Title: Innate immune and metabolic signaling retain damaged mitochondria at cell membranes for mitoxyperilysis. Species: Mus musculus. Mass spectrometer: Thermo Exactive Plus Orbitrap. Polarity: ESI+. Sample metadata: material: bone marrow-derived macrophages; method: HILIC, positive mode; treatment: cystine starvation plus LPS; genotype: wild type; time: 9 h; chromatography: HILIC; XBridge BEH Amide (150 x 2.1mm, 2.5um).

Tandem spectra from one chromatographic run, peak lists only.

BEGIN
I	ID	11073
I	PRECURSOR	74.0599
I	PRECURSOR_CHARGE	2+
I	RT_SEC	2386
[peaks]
56.050 = 13
57.034 = 34
74.060 = 100
END

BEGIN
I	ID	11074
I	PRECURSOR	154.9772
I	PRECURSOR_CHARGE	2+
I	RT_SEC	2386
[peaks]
67.054 = 9
69.961 = 12
81.070 = 4
109.101 = 6
131.961 = 70
149.972 = 100
167.982 = 6
172.988 = 3
END

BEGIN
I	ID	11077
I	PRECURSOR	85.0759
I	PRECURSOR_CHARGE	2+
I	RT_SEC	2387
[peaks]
50.283 = 2
51.358 = 2
53.698 = 2
56.454 = 2
57.070 = 4
58.065 = 23
65.913 = 2
67.054 = 13
68.050 = 36
70.420 = 2
71.066 = 2
71.517 = 2
76.714 = 2
77.197 = 2
85.076 = 100
87.011 = 3
END

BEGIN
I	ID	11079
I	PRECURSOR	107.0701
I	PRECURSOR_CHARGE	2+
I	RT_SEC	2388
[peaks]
63.044 = 3
79.054 = 4
89.060 = 100
107.070 = 4
END

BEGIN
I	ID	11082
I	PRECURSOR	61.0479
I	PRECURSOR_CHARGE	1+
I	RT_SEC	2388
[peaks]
61.042 = 16
61.048 = 100
END

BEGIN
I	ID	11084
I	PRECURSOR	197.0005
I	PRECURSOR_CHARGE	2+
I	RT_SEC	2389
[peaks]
70.958 = 12
88.968 = 4
90.948 = 3
91.624 = 3
111.984 = 73
113.964 = 3
114.948 = 4
129.995 = 21
132.958 = 70
150.969 = 100
155.974 = 90
173.985 = 89
END

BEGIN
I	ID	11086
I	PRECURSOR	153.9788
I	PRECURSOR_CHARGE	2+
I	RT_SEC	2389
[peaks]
68.963 = 25
70.942 = 6
86.973 = 12
88.952 = 5
94.967 = 8
109.989 = 35
128.000 = 11
130.963 = 74
148.973 = 100
153.979 = 11
166.984 = 4
171.989 = 6
END

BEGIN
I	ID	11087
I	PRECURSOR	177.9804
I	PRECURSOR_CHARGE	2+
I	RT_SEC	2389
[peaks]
59.930 = 5
77.941 = 5
88.021 = 8
95.951 = 5
100.957 = 4
118.967 = 100
133.991 = 29
135.970 = 69
136.954 = 11
136.978 = 6
153.981 = 42
154.965 = 47
159.970 = 11
172.975 = 8
177.981 = 44
195.991 = 6
END

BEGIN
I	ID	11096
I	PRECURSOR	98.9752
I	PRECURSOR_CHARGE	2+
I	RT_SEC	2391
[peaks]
56.965 = 100
98.975 = 49
116.986 = 42
END

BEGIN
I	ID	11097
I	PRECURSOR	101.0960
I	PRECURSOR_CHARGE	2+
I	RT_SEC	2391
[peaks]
53.003 = 6
55.055 = 34
56.050 = 7
57.070 = 100
59.049 = 8
59.061 = 32
60.045 = 6
72.081 = 5
83.049 = 3
119.019 = 7
END

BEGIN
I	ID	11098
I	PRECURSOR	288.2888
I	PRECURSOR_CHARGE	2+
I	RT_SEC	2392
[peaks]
57.070 = 10
58.785 = 6
70.208 = 5
77.098 = 5
83.086 = 9
84.929 = 5
84.982 = 5
85.897 = 5
103.075 = 7
110.961 = 5
174.973 = 5
194.562 = 5
195.470 = 6
222.899 = 54
225.679 = 5
229.896 = 12
231.384 = 5
240.909 = 100
247.906 = 9
264.908 = 23
271.263 = 29
282.919 = 32
END

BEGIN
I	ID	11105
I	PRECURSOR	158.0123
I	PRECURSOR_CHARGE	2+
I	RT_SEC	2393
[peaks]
56.965 = 3
57.935 = 8
75.945 = 4
93.956 = 7
98.975 = 43
116.972 = 100
116.986 = 40
131.995 = 8
134.958 = 9
134.996 = 25
152.969 = 39
170.980 = 6
175.985 = 4
END

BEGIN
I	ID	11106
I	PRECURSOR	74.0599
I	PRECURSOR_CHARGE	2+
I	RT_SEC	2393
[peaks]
56.050 = 15
57.034 = 32
74.060 = 100
END

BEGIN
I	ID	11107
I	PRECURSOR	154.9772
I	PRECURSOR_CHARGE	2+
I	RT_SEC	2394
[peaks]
67.054 = 8
69.961 = 9
109.101 = 6
131.961 = 71
149.972 = 100
154.977 = 3
167.982 = 8
END

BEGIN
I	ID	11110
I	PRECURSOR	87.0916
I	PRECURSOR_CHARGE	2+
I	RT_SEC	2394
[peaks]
59.049 = 2
59.061 = 4
69.033 = 2
70.065 = 57
72.937 = 3
87.092 = 100
90.948 = 3
END

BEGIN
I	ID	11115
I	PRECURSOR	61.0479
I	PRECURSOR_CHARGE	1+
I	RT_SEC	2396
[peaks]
61.042 = 18
61.048 = 100
END

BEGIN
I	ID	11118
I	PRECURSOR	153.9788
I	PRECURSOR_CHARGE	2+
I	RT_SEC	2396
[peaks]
68.963 = 24
70.942 = 5
86.973 = 10
88.952 = 6
94.967 = 8
109.989 = 32
128.000 = 10
130.963 = 74
135.970 = 3
148.973 = 100
153.980 = 11
166.984 = 3
171.989 = 5
END

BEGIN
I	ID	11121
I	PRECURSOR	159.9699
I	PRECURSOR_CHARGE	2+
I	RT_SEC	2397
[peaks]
59.930 = 6
77.941 = 5
95.951 = 6
100.957 = 4
118.967 = 100
119.019 = 4
133.991 = 10
136.954 = 10
142.035 = 8
154.965 = 39
172.975 = 6
177.981 = 4
178.056 = 4
END

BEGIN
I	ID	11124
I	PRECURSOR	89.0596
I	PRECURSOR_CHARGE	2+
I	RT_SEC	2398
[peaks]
56.551 = 3
58.029 = 24
70.958 = 4
72.044 = 19
72.081 = 22
84.122 = 3
89.060 = 100
93.661 = 3
104.328 = 3
105.029 = 3
105.486 = 4
END

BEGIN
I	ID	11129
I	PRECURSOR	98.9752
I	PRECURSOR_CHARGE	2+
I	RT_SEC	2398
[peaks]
56.965 = 100
98.975 = 47
116.986 = 43
END

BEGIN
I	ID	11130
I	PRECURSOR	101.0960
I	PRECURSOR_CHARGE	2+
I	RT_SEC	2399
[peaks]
53.003 = 6
55.055 = 34
56.050 = 6
57.070 = 100
59.049 = 7
59.061 = 34
60.045 = 9
72.081 = 4
83.049 = 3
119.019 = 6
END

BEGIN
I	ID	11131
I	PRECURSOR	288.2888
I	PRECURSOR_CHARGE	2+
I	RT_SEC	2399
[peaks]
50.765 = 4
51.515 = 4
69.070 = 6
71.085 = 5
75.703 = 5
82.557 = 4
83.168 = 5
95.086 = 7
100.503 = 5
106.874 = 5
116.986 = 5
126.963 = 6
149.862 = 5
168.710 = 5
197.732 = 5
222.898 = 63
229.896 = 28
240.909 = 100
247.906 = 6
264.909 = 41
271.263 = 41
282.920 = 33
END

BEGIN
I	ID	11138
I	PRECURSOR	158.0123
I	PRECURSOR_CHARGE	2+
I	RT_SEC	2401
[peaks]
57.935 = 7
75.945 = 4
93.956 = 6
98.975 = 44
116.972 = 100
116.986 = 40
131.995 = 10
134.958 = 9
134.996 = 22
152.969 = 40
170.980 = 6
175.985 = 4
END

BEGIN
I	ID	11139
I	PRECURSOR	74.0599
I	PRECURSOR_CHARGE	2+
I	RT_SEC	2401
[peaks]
56.050 = 15
57.034 = 30
74.060 = 100
END

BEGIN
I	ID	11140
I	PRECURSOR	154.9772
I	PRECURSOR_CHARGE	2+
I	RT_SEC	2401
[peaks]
67.054 = 10
69.961 = 11
109.101 = 6
131.961 = 68
149.972 = 100
167.982 = 6
172.988 = 3
END

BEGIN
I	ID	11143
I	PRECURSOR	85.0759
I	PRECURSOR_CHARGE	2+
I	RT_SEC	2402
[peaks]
57.070 = 4
58.065 = 20
66.570 = 2
67.054 = 21
68.050 = 34
79.601 = 3
85.076 = 100
END

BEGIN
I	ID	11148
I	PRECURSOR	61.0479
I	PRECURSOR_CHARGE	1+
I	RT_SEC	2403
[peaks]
61.042 = 18
61.048 = 100
END

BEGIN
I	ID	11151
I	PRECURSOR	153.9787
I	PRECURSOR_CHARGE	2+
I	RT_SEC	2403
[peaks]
68.963 = 26
70.942 = 6
86.973 = 10
88.952 = 5
94.967 = 5
109.989 = 31
128.000 = 12
130.963 = 73
148.973 = 100
153.980 = 11
166.984 = 3
171.989 = 9
END

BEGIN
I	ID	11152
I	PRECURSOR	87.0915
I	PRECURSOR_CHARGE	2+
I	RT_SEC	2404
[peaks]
59.049 = 5
59.061 = 4
70.065 = 52
72.937 = 4
87.092 = 100
90.948 = 2
END

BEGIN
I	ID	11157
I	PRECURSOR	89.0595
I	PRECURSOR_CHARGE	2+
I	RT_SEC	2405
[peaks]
52.813 = 2
53.676 = 2
54.784 = 2
56.083 = 2
58.029 = 16
59.190 = 2
59.747 = 2
69.497 = 2
71.069 = 5
72.044 = 5
72.081 = 4
75.025 = 3
89.060 = 100
END
